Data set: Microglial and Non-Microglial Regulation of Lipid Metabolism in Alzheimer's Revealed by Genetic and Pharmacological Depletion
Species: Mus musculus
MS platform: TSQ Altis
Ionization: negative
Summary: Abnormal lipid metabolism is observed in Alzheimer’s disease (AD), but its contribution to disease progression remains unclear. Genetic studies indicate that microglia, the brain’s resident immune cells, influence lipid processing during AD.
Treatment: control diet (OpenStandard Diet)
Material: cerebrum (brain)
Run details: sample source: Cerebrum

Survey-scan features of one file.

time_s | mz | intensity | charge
1 | 831.7 | 1.1e5 | -
2 | 619.2 | 6.3e4 | -
3 | 584.7 | 1.1e5 | -
3 | 939.9 | 5.9e4 | -
3 | 827.2 | 8.0e4 | -
3 | 635.0 | 5.5e4 | -
4 | 773.2 | 1.0e5 | -
4 | 755.5 | 9.2e4 | -
4 | 513.0 | 9.2e4 | -
4 | 875.4 | 7.5e4 | -
4 | 826.0 | 5.1e4 | -
4 | 981.4 | 5.7e4 | 1
4 | 969.4 | 5.6e4 | -
4 | 601.3 | 5.4e4 | -
5 | 732.9 | 1.2e5 | -
5 | 659.9 | 8.4e4 | -
5 | 955.0 | 8.1e4 | -
5 | 952.0 | 7.1e4 | -
5 | 699.0 | 6.7e4 | -
5 | 688.0 | 6.6e4 | -
5 | 938.1 | 6.1e4 | -
5 | 668.2 | 6.1e4 | -
5 | 708.0 | 2.1e5 | -
5 | 680.5 | 1.3e5 | -
5 | 719.1 | 1.1e5 | -
5 | 877.8 | 1.0e5 | -
5 | 782.8 | 1.0e5 | -
5 | 647.0 | 7.7e4 | -
5 | 962.2 | 7.4e4 | -
6 | 530.9 | 9.9e4 | -
6 | 830.4 | 9.4e4 | -
6 | 912.6 | 8.3e4 | -
6 | 842.2 | 8.0e4 | -
6 | 591.8 | 7.9e4 | -
6 | 577.4 | 7.2e4 | -
6 | 529.3 | 5.5e4 | -
6 | 977.6 | 5.1e4 | -
6 | 979.5 | 5.0e4 | -
6 | 959.2 | 4.2e4 | -
6 | 675.2 | 3.5e4 | -
